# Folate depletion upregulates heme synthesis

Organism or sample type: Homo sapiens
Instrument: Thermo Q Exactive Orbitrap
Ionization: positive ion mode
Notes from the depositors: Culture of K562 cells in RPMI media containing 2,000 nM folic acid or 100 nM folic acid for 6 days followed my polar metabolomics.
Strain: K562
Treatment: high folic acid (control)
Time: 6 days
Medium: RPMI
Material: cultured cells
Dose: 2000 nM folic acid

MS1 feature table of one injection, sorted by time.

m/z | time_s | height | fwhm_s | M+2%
73.197 | 1140 | 1.8e5 | 19 | -
919.739 | 1140 | 1.6e5 | 9 | -
593.331 | 1140 | 1.6e5 | 19 | -
70.754 | 1140 | 1.4e5 | 19 | -
465.887 | 1140 | 1.2e5 | 19 | -
70.753 | 1140 | 1.1e5 | 17 | -
73.195 | 1140 | 1.0e5 | 21 | -
128.958 | 1142 | 1.5e6 | 24 | -
541.820 | 1142 | 1.5e6 | 19 | -
738.812 | 1142 | 9.6e5 | 19 | -
413.874 | 1142 | 7.6e5 | 17 | -
687.802 | 1142 | 7.2e5 | 17 | -
380.899 | 1142 | 7.2e5 | 24 | -
667.793 | 1142 | 6.5e5 | 15 | -
528.857 | 1142 | 5.0e5 | 21 | -
711.756 | 1142 | 4.8e5 | 21 | -
824.768 | 1142 | 4.2e5 | 11 | -
709.785 | 1142 | 4.1e5 | 17 | -
678.770 | 1142 | 4.1e5 | 19 | -
950.740 | 1142 | 3.6e5 | 17 | -
731.753 | 1142 | 3.3e5 | 15 | -
886.766 | 1142 | 3.1e5 | 17 | -
954.685 | 1142 | 3.0e5 | 21 | -
800.812 | 1142 | 2.9e5 | 21 | -
773.757 | 1142 | 2.8e5 | 11 | -
784.737 | 1142 | 2.8e5 | 13 | -
762.766 | 1142 | 2.7e5 | 17 | -
811.803 | 1142 | 2.7e5 | 15 | -
674.838 | 1142 | 2.6e5 | 17 | -
815.748 | 1142 | 2.4e5 | 17 | -
700.767 | 1142 | 2.2e5 | 15 | -
509.349 | 1142 | 2.1e5 | 11 | -
444.874 | 1142 | 2.1e5 | 19 | -
128.970 | 1142 | 2.0e5 | 13 | -
635.321 | 1142 | 2.0e5 | 11 | -
102.974 | 1142 | 1.8e5 | 15 | -
436.858 | 1142 | 1.8e5 | 11 | -
719.303 | 1142 | 1.8e5 | 9 | -
834.288 | 1142 | 1.8e5 | 11 | -
655.832 | 1142 | 1.7e5 | 19 | -
235.014 | 1142 | 1.3e5 | 24 | -
657.304 | 1142 | 1.1e5 | 9 | -
341.885 | 1144 | 1.6e6 | 21 | -
632.848 | 1144 | 1.0e6 | 19 | -
526.884 | 1144 | 7.5e5 | 24 | -
665.821 | 1144 | 6.6e5 | 17 | -
234.930 | 1144 | 6.0e5 | 15 | -
128.993 | 1144 | 5.7e5 | 21 | -
601.848 | 1144 | 5.2e5 | 17 | -
625.788 | 1144 | 4.8e5 | 19 | -
374.858 | 1144 | 3.8e5 | 30 | -
833.786 | 1144 | 3.7e5 | 17 | -
884.794 | 1144 | 3.5e5 | 17 | -
990.758 | 1144 | 2.2e5 | 19 | -
404.887 | 1144 | 2.1e5 | 13 | -
426.869 | 1144 | 2.0e5 | 19 | -
358.919 | 1144 | 1.6e5 | 26 | -
119.086 | 1144 | 1.5e5 | 80 | -
708.312 | 1144 | 1.5e5 | 9 | -
783.778 | 1144 | 1.5e5 | 11 | -
582.340 | 1144 | 1.5e5 | 9 | -
610.866 | 1144 | 1.4e5 | 9 | -
317.916 | 1144 | 1.4e5 | 19 | -
532.834 | 1144 | 1.4e5 | 13 | -
128.949 | 1146 | 1.1e6 | 11 | -
760.793 | 1146 | 9.2e5 | 19 | -
74.097 | 1146 | 4.9e5 | 19 | -
128.962 | 1146 | 4.7e5 | 26 | -
817.721 | 1146 | 2.6e5 | 24 | -
274.935 | 1146 | 1.8e5 | 13 | -
242.914 | 1146 | 1.5e5 | 24 | -
908.749 | 1146 | 1.4e5 | 9 | -
484.896 | 1146 | 1.4e5 | 26 | -
140.068 | 1146 | 1.3e5 | 15 | -
586.786 | 1146 | 1.3e5 | 17 | -
275.032 | 1146 | 1.1e5 | 24 | -
128.971 | 1149 | 2.5e5 | 11 | -
624.331 | 1149 | 1.6e5 | 9 | -
317.192 | 1149 | 1.2e5 | 19 | -
128.949 | 1151 | 1.1e6 | 11 | -
212.033 | 1151 | 5.3e5 | 41 | -
128.915 | 1151 | 4.2e5 | 13 | -
166.975 | 1151 | 1.7e5 | 26 | -
378.906 | 1151 | 1.1e5 | 13 | -
118.086 | 1153 | 1.5e6 | 11 | -
128.949 | 1153 | 8.5e5 | 9 | -
286.928 | 1153 | 1.7e5 | 39 | -
234.077 | 1155 | 8.7e5 | 50 | -
136.950 | 1155 | 1.7e5 | 30 | -
96.957 | 1155 | 1.2e5 | 28 | -
140.972 | 1157 | 3.2e5 | 26 | -
709.785 | 1157 | 1.1e5 | 9 | -
250.892 | 1168 | 8.2e5 | 11 | -
160.902 | 1168 | 7.8e5 | 7 | -
290.884 | 1168 | 6.2e5 | 9 | -
356.856 | 1168 | 4.3e5 | 9 | -
184.920 | 1168 | 4.2e5 | 11 | -
396.849 | 1168 | 3.2e5 | 9 | -
462.821 | 1168 | 2.9e5 | 9 | -
568.785 | 1168 | 1.7e5 | 9 | -
502.814 | 1168 | 1.5e5 | 9 | -
306.858 | 1170 | 4.2e5 | 11 | -
372.830 | 1170 | 2.6e5 | 9 | -
412.823 | 1170 | 2.2e5 | 9 | -
218.896 | 1170 | 1.1e5 | 13 | -
266.866 | 1172 | 5.8e5 | 11 | -
388.804 | 1172 | 2.3e5 | 9 | -
428.797 | 1172 | 1.4e5 | 9 | -
444.771 | 1172 | 1.4e5 | 7 | -
510.743 | 1172 | 1.3e5 | 9 | -
526.717 | 1172 | 1.1e5 | 9 | -
200.894 | 1175 | 4.7e5 | 15 | -
322.832 | 1175 | 3.6e5 | 11 | -
404.778 | 1175 | 1.8e5 | 11 | -
162.900 | 1177 | 1.5e6 | 11 | -
282.840 | 1177 | 8.2e5 | 15 | -
78.956 | 1177 | 7.2e5 | 24 | -
338.806 | 1177 | 4.0e5 | 15 | -
284.838 | 1177 | 2.0e5 | 13 | -
382.796 | 1177 | 1.2e5 | 15 | -
420.752 | 1179 | 2.1e5 | 15 | -
333.166 | 1179 | 1.2e5 | 63 | -
340.804 | 1179 | 1.1e5 | 15 | -
216.868 | 1181 | 1.2e6 | 17 | -
354.780 | 1181 | 7.8e5 | 20 | -
218.866 | 1181 | 2.6e5 | 20 | -
260.858 | 1181 | 1.9e5 | 20 | -
161.905 | 1181 | 1.5e5 | 20 | -
360.814 | 1181 | 1.2e5 | 17 | -
598.683 | 1181 | 1.1e5 | 24 | -
436.726 | 1183 | 3.6e5 | 17 | -
398.770 | 1183 | 3.2e5 | 20 | -
356.778 | 1183 | 2.8e5 | 20 | -
498.727 | 1183 | 2.3e5 | 17 | -
176.866 | 1183 | 2.1e5 | 15 | -
560.727 | 1183 | 1.7e5 | 17 | -
277.095 | 1183 | 1.6e5 | 44 | -
438.724 | 1183 | 1.5e5 | 22 | -
492.693 | 1183 | 1.3e5 | 20 | -
400.768 | 1183 | 1.2e5 | 15 | -
723.238 | 1183 | 1.0e5 | 35 | -
96.928 | 1186 | 1.4e6 | 20 | -
370.754 | 1186 | 1.1e6 | 15 | -
276.832 | 1186 | 9.2e5 | 20 | -
376.788 | 1186 | 6.9e5 | 15 | -
414.744 | 1186 | 6.8e5 | 15 | -
180.872 | 1186 | 6.0e5 | 17 | -
332.162 | 1186 | 5.4e5 | 66 | -
372.752 | 1186 | 4.4e5 | 17 | -
194.877 | 1186 | 3.8e5 | 26 | -
514.701 | 1186 | 3.4e5 | 17 | -
343.145 | 1186 | 3.4e5 | 42 | -
576.701 | 1186 | 3.2e5 | 17 | -
476.745 | 1186 | 3.1e5 | 17 | -
138.920 | 1186 | 3.0e5 | 20 | -
250.843 | 1186 | 2.9e5 | 22 | -
416.742 | 1186 | 2.8e5 | 15 | -
278.830 | 1186 | 2.5e5 | 17 | -
378.786 | 1186 | 2.3e5 | 17 | -
516.699 | 1186 | 2.0e5 | 15 | -
638.701 | 1186 | 1.9e5 | 15 | -
454.698 | 1186 | 1.8e5 | 15 | -
318.783 | 1186 | 1.8e5 | 15 | -
578.699 | 1186 | 1.7e5 | 17 | 24
552.658 | 1186 | 1.7e5 | 20 | -
338.832 | 1186 | 1.7e5 | 15 | -
614.656 | 1186 | 1.6e5 | 17 | 67
536.683 | 1186 | 1.5e5 | 22 | -
676.656 | 1186 | 1.4e5 | 20 | -
590.612 | 1186 | 1.4e5 | 20 | -
478.743 | 1186 | 1.3e5 | 17 | -
574.638 | 1186 | 1.3e5 | 31 | -
508.667 | 1186 | 1.3e5 | 15 | -
172.920 | 1186 | 1.2e5 | 26 | -
460.771 | 1186 | 1.2e5 | 20 | -
554.655 | 1186 | 1.1e5 | 20 | -
714.612 | 1186 | 1.1e5 | 20 | -
678.655 | 1186 | 1.0e5 | 17 | -
652.612 | 1186 | 9.9e4 | 17 | -
243.981 | 1188 | 4.2e5 | 44 | -
452.700 | 1188 | 4.0e5 | 17 | -
332.789 | 1188 | 1.4e5 | 33 | -
640.699 | 1188 | 9.9e4 | 17 | -
254.865 | 1190 | 1.2e5 | 22 | -
343.646 | 1194 | 9.9e4 | 35 | -
251.055 | 1199 | 1.1e5 | 48 | -
252.049 | 1201 | 1.4e5 | 50 | -
198.923 | 1203 | 1.5e5 | 50 | -
119.086 | 1212 | 1.1e5 | 17 | -
234.870 | 1214 | 1.4e5 | 26 | -
322.832 | 1214 | 1.2e5 | 20 | -
316.815 | 1214 | 1.1e5 | 22 | -
266.866 | 1218 | 1.8e5 | 24 | -
144.928 | 1221 | 7.8e5 | 15 | -
300.841 | 1221 | 1.0e5 | 24 | -
74.097 | 1227 | 7.5e5 | 7 | -
250.892 | 1236 | 1.2e5 | 28 | -
119.086 | 1236 | 1.0e5 | 11 | -
74.097 | 1240 | 8.7e5 | 9 | -
